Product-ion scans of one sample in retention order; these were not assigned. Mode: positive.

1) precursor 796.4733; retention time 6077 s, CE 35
strong (>30%): 780.1107 568.1394 473.2423 401.4003 252.9538 236.8602
medium (5-30%): 752.8568 691.0963 569.6268 524.1664 503.1228 424.3708 405.3040 402.2618 323.1557 310.3636 308.7836 294.0562 265.7999 239.2411

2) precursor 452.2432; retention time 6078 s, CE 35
strong (>30%): 435.3903 395.2055 365.2870
medium (5-30%): 424.3493 421.5017 417.2218 408.8346 406.9854 393.3037 385.0384 382.3237 351.1853 339.1534 323.3616 313.3000 310.8940 309.2407 295.3502 293.3297 279.2162 269.1704 267.2699 265.0201 251.0653 222.9887 215.2548 207.0140 173.1329

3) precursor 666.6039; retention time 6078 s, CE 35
strong (>30%): 648.5659
medium (5-30%): 650.4752 649.4605 634.4769 622.5798 620.7153 610.5187 609.8089 608.4053 602.4568 597.2334 595.6978 592.3992 589.6840 564.2681 554.4507 552.2197 522.5580 520.7120 490.5800 487.4908 480.1051 422.4727 344.7559 323.0619 311.3090 288.0681 286.2752

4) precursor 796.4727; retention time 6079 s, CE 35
strong (>30%): 367.0284 322.7468 309.1057 279.1282 265.1109 263.9995 262.9177 253.0525 252.0898 251.1617 236.1869 234.9138
medium (5-30%): 780.4898 707.7329 665.6736 517.5472 457.0869 454.9394 411.9691 410.8322 323.8894 307.8780 297.0814 296.0388 280.9745 266.9438 266.0087 237.1280

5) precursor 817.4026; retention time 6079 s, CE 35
strong (>30%): 799.6562 798.8138 759.6636 757.5823 756.5302 703.2859 615.6864 587.2141
medium (5-30%): 771.5402 758.8416 755.4686 739.3654 731.6273 699.4518 679.3130 627.4755 621.5370 607.7315 583.1236 537.5002 521.2572 503.4517 486.4351 481.1860 475.1469 421.1917 387.1890 379.3062

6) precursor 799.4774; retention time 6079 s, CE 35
strong (>30%): 781.7242 743.2949 741.3575 714.9744 641.6082 535.2297 521.2453 519.2445 368.7072 352.9861 325.2083 309.3257 281.0541 266.9988 265.1731 264.0145 254.1702 252.8788 251.0783 235.0273
medium (5-30%): 739.6915 698.5554 549.4109 489.8474 298.2603 280.1039 252.1517 223.1608

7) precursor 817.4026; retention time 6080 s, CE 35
strong (>30%): 799.5071 774.7067 759.5848 757.4953 756.2645 755.2292 575.5021 573.2209 517.5181 490.9776 459.3223 325.2376 321.3399 260.9160
medium (5-30%): 781.3323 772.5312 758.1778 740.7754 697.8928 683.8452 683.1171 654.7941 653.5051 616.3821 547.6880 528.1071 389.3412 348.9139

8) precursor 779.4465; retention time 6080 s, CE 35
strong (>30%): 615.5953
medium (5-30%): 763.5535 761.6679 747.3920 723.7918 703.6349 699.6733 689.2195 643.3685 641.3469 601.6407 587.2863 580.9755 559.3868 553.6006 541.0922 533.6476 519.7309 506.4492 496.0686 485.3830 480.3822 461.3143 443.2617 393.4836 383.2562 293.3226 271.1835

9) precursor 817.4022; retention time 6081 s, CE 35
strong (>30%): 799.7913 798.5826 773.3072 757.5571 743.5698 703.4130 688.5034 675.1747 671.6292 656.5191 628.5408 615.3486 578.8840 569.4053 564.3693 523.1971 443.3180 407.1939
medium (5-30%): 755.6859 745.2095 684.2358 659.6758 657.7108 623.6373 609.4261 509.3710 427.1771 424.3489

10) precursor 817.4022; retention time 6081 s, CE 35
strong (>30%): 799.4681 757.8524 753.4401 699.5270 684.2202 543.3392 529.6506 519.4330
medium (5-30%): 802.4493 775.3720 771.7750 771.1559 767.3321 729.8080 727.4910 718.8081 669.5630 659.4445 644.3766 619.6314 608.9291 601.3701 595.5096 579.4279 569.5011 375.0067 365.2510 335.0335

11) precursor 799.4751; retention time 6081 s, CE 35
strong (>30%): 781.8143 495.4722 491.3739 412.0472 352.7434 322.8588 312.2252 310.1469 280.9725 279.1754 267.0107 266.1027 265.1535 264.0555 253.0884 252.0267 235.0361
medium (5-30%): 711.5120 609.5632 519.4576 456.7094 411.1494 354.0026 311.2741 278.1665 263.1104 251.1138 237.1315

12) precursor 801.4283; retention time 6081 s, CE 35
strong (>30%): 783.5729 539.3024

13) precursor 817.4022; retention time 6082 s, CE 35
strong (>30%): 801.2927 800.4321 758.9145
medium (5-30%): 784.0120 783.3619 776.6682 774.6887 761.5278 755.9459 731.9988 728.3840 690.0938 655.7770 617.5369 607.5392 593.6753 564.4437 542.8358 537.4841 531.5908 491.4061 488.5914 479.5568 469.3219 427.3521 375.0346 357.4320 337.3773

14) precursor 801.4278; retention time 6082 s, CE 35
strong (>30%): 801.4351
weak (<5%): 539.4068

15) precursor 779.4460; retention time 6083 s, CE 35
strong (>30%): 761.5707 737.6473 721.4705 717.1423 690.8715 687.9874 615.3649 591.4645 587.9990 577.4566 521.7623
medium (5-30%): 762.9058 760.6484 750.8204 747.6103 732.3300 731.0328 729.4099 719.4257 682.7111 607.5140 541.7236 533.7075 528.1492 459.4700 429.2230 262.7693

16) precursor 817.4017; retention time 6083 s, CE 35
strong (>30%): 801.4073 800.6563 773.6125 758.2797
medium (5-30%): 760.5944 756.6700 731.1055 724.2917 719.1309 687.4717 672.2260 647.6671 646.8393 645.7355 631.5720 617.2900 603.6000 562.4018 558.4238 531.5635 507.1262 487.1424 469.5062 459.2906 456.1548 390.3710 373.2651 362.7094

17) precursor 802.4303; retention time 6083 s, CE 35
strong (>30%): 539.4033

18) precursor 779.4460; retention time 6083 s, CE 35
strong (>30%): 762.3033 736.8095 735.7444 724.0085 722.5283 705.8462 682.9824 676.7021 622.5634 616.4619 587.8732 547.5028 534.6412 529.2974 322.0872 259.0764
medium (5-30%): 744.6562 743.4604 738.6728 571.4620 527.1901 480.4641 423.5179 362.3717

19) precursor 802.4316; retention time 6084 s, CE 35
strong (>30%): 802.4883 801.4955

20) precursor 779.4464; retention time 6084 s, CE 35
strong (>30%): 761.5704 736.6458 692.6013 681.7015 666.2857 616.6258 615.5383 611.8733 597.3777 584.2158 568.6594 506.3110 481.7286 423.0446 235.2621
medium (5-30%): 763.4308 750.7363 706.4036 694.7686 663.7918 647.5684 607.5346 606.6314 495.7022 284.3317

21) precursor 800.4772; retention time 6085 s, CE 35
strong (>30%): 782.6217 725.4135 539.4099 265.1581
medium (5-30%): 772.3621 770.5340 769.3611 743.5377 681.4183 655.2633 611.4510 593.3364 567.4280 549.4565 523.0460 521.4136 495.3920 491.5156 477.2270 363.3875 354.8627 324.7524 309.0248 297.2038 280.0920 254.0089 252.2327 251.0513

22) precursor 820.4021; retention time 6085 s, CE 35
strong (>30%): 801.5457 762.7195 761.7270 759.8419 759.0685 731.2410 603.5659 565.9407 547.3883 543.5812
medium (5-30%): 802.4152 757.8519 745.4316 731.8800 715.8495 705.5679 702.7319 669.5693 651.3155 633.3900 628.4740 589.1226 566.8250 539.4504 521.1078 321.3647 314.0334 309.1570

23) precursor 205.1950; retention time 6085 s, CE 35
strong (>30%): 149.0198 134.9788 121.0534 109.0809 95.0506
medium (5-30%): 163.1261 123.1072 106.9809 80.9336

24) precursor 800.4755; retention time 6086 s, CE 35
strong (>30%): 782.6137 781.6781 539.3397 523.1466 521.3422
medium (5-30%): 743.4083 725.5562 711.8085 702.7122 699.5646 655.5194 611.3352 593.5548 567.3735 549.3383 519.4117 495.3292 491.8982 477.5291 440.9358 267.0312 265.0015 263.9603 253.0966 252.1318 251.1002 235.0168 223.1116

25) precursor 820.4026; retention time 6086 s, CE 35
strong (>30%): 802.5071 801.7132 773.5052 761.5679 760.6804 745.5836 743.8115 731.5063 648.3647 602.8043 568.1810 517.7607 515.5518
medium (5-30%): 759.4654 701.4162 688.6234 687.6319 686.5958 685.6849 675.3099 656.6243 647.2225 618.3333 617.5853 559.5724 557.6345 487.5363 335.2611

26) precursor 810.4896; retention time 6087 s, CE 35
strong (>30%): 792.5179 791.6254 735.5330 722.8915 638.3464 620.9502 496.5519 311.3025 304.8663 263.2608 235.1895
medium (5-30%): 781.9825 757.1301 752.7464 751.7955 750.6918 748.7621 645.8694 622.5143 568.6047 556.4595 555.2635 513.3573 313.1945 309.1711

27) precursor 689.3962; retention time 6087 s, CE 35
strong (>30%): 671.6928 670.5762 645.4300 631.5953 629.5391 601.7180
medium (5-30%): 657.3804 643.3745 627.5499 625.5703 591.3112 580.5840 557.4147 542.0893 537.4196 529.4481 520.3040 519.6835 517.7881 513.0641 477.3368 445.9541 393.2466 377.1865 373.1143 370.3946 333.3152 233.1229

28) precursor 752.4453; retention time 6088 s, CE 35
strong (>30%): 733.9283 588.4439 490.3382 461.5273
medium (5-30%): 706.8392 655.3400 625.5614 594.3051 570.1468 309.0494

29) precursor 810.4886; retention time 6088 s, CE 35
strong (>30%): 792.5057 722.0970 607.5104 591.2684 397.8231 251.1636
medium (5-30%): 810.4838 793.1508 791.6397 766.8091 763.5895 754.6353 748.2723 728.7466 647.1904 638.9052 564.1285 556.7585 535.5383 534.5613 491.5978 455.0994 410.7477 407.1943 385.3089 234.9651

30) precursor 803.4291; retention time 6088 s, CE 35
strong (>30%): 803.4482 802.4882

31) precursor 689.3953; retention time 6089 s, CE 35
strong (>30%): 671.4473 670.4565 631.3952
medium (5-30%): 661.2968 657.5017 655.0898 645.4261 630.3264 629.5351 628.7618 617.1926 601.4912 597.1854 559.2685 550.4682 541.2893 531.5645 505.2382 483.3308 455.5095 431.3179 403.3588 396.8430 383.1438 357.2742 341.1146 308.7263 253.1930

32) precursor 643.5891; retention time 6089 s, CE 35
strong (>30%): 626.0208 625.2977
medium (5-30%): 624.1041 611.6159 600.5638 599.4983 597.3121 555.2193 545.3842 543.8235 477.1820 474.3567 463.0876 456.9039 448.3561 333.2850 325.3490 288.0077 242.0092

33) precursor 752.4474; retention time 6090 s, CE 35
strong (>30%): 407.0984 366.8829 278.9512 277.0933 263.0428 251.1025 234.9870 221.0387 219.0742
medium (5-30%): 733.4626 644.8050 580.5331 473.0829 450.9586 411.1487 410.3925 406.4236 394.8518 351.0020 350.3681 323.0030 321.0620 309.0303 307.0220 294.9113 264.9875 261.2219 233.1163

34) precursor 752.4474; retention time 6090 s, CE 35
strong (>30%): 279.0178 265.0737 262.9836 252.0771 251.0407 235.0289 219.0187
medium (5-30%): 555.4722 473.1548 411.2162 394.7891 368.2068 367.1650 335.7140 322.9505 309.1024 306.9890 296.1429 294.8288 280.0399 277.2120 266.1042 264.0737 238.0955 232.8371 222.2363 221.1673 219.9955

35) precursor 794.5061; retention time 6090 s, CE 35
strong (>30%): 777.0793 767.2191 740.0449 656.7112 634.5501
medium (5-30%): 738.2897

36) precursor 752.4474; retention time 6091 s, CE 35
strong (>30%): 736.8690 710.1661 708.5475 594.9197 568.2997 558.6853 380.4681
medium (5-30%): 735.4590 655.3300 613.3187 466.7631 382.9702 360.3368

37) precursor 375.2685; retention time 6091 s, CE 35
strong (>30%): 357.2961 319.0619 317.2994
medium (5-30%): 361.1395 360.2151 348.3270 347.3634 346.3235 339.3140 333.0172 329.1288 314.7101 303.2787 301.1350 296.9140 277.2133 275.1480 273.0315 259.1699 232.9308 229.2152 225.0186 207.1277 163.0798 145.0847 126.9746 122.0870 120.9332

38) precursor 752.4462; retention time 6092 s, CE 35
strong (>30%): 366.9257 322.9788 278.7099 263.0145 250.9828 234.9743 221.1105 219.0378
medium (5-30%): 644.8032 410.9380 394.8919 367.9861 350.8412 338.7757 323.9352 310.0767 309.1221 308.2697 307.1951 294.8867 279.6994 277.0442 266.0649 265.1203 264.1931 252.0823 222.0952 219.9911

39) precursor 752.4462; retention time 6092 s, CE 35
strong (>30%): 264.9506 263.0085 253.2162 252.1456 251.2019 235.0353 222.9778 221.0821
medium (5-30%): 736.2755 646.4198 595.4445 414.7812 398.9432 372.9598 369.1599 368.1781 367.4021 311.2134 309.2682 307.8057 294.7859 280.6884 278.8652 264.0472 237.1797 236.1641 220.0604 219.1616

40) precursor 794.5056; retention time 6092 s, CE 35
strong (>30%): 777.1953 776.5339 766.6956 749.5038 736.8856 736.2759 733.6581 564.4709 489.3851
medium (5-30%): 626.3351 374.0847

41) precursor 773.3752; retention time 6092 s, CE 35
strong (>30%): 755.5403 754.2446
medium (5-30%): 743.5890 715.8022 715.1719 714.3265 712.3299 711.6872 657.5196 645.6487 641.5135 631.7415 631.0426 630.3167 613.6002 583.4117 582.4592 581.2183 558.6534 473.5627 433.2145 382.9462 315.1887 302.1709
weak (<5%): 730.5385 728.8646 713.3909 586.8198

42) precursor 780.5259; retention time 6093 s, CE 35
strong (>30%): 762.3339 744.2427 680.6650 627.3947 615.1047 592.5406 547.3705 545.5139 531.3210 494.1731 479.7994
medium (5-30%): 761.4237 747.5701 719.9526 709.8797 616.4286 562.9343 527.3027 519.5620 496.3229

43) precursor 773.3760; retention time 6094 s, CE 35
strong (>30%): 755.5692 754.4502 631.3958 613.3684
medium (5-30%): 741.4061 729.8712 728.5304 726.9179 715.6144 713.0523 700.2863 686.4356 685.3503 644.3804 632.4482 614.4664 612.7231 591.1751 586.8574 583.2924 571.5981 556.8878 505.3848 473.7067 425.4307 421.4172 351.2225 252.7236

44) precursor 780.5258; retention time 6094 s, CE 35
strong (>30%): 762.1081 725.5773 689.6111 623.6303 597.3361 472.5504 383.4027 366.2127
medium (5-30%): 762.7815 745.5273 722.4186 683.7991 599.1100 585.6542 527.3723 337.1704

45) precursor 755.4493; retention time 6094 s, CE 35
strong (>30%): 647.9265 368.0408 367.1071 311.0613 308.9219 267.0900 266.0275 265.0508 264.2732 263.1032 254.0172 253.1446 252.2517 250.9738 237.0637 234.8986 224.1289 223.1648 221.0498 219.0400
medium (5-30%): 474.2441 369.3314 323.0625 294.9927 279.2004 235.9413 222.1245 220.0987

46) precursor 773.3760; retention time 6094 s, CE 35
strong (>30%): 756.5231 755.4851 744.6865 739.4702 729.5899 718.6963 673.4241 671.8906 645.4293 632.5279 614.6566 506.9949
medium (5-30%): 746.6093 745.4465 726.0909 714.4600 659.7970 657.0575 629.3676 611.5856 603.7779 595.5742 523.0317 475.3354 457.1545 377.2856 361.3547 344.0690

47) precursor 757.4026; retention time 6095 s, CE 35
strong (>30%): 495.3621

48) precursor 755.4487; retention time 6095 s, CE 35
strong (>30%): 368.1598 367.0392 323.0994 278.8803 266.1149 265.0211 264.1592 263.0717 253.0750 251.9879 250.9386 236.8942 235.0448 221.0475 218.9885
medium (5-30%): 647.2972 368.9952 352.9468 325.2150 311.1309 307.8394 296.9368 295.2981 281.0265 279.9631 236.0094 223.1521 220.0681

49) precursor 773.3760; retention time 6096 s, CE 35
strong (>30%): 755.6033 732.3693 727.6998 632.3340
medium (5-30%): 756.3372 742.0833 716.7507 713.2299 701.7431 687.3653 686.5587 685.5779 671.9520 616.6589 611.8109 561.2574 535.7079 518.5255 507.4634 430.9250 394.8069 352.6598 270.0802

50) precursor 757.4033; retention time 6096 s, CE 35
strong (>30%): 495.3417

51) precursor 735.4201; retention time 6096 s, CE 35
strong (>30%): 718.0906 688.8985 677.4180 674.9225 644.1152 605.5331 387.2632 379.3380 296.2530
medium (5-30%): 716.2120 689.6669 676.7225 625.2193 613.2370 601.7676 484.5919 476.4592 463.5501 405.0443 373.2414 239.8304

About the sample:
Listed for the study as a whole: Petroselinum crispum, blank sample
MS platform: LTQ-FT (Thermo Fisher Scientific)
This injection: cultivar: Paramount; treatment: greenhouse grown; tissue: shoot; organism: Petroselinum crispum
Study: LC-MS analysis of parsley
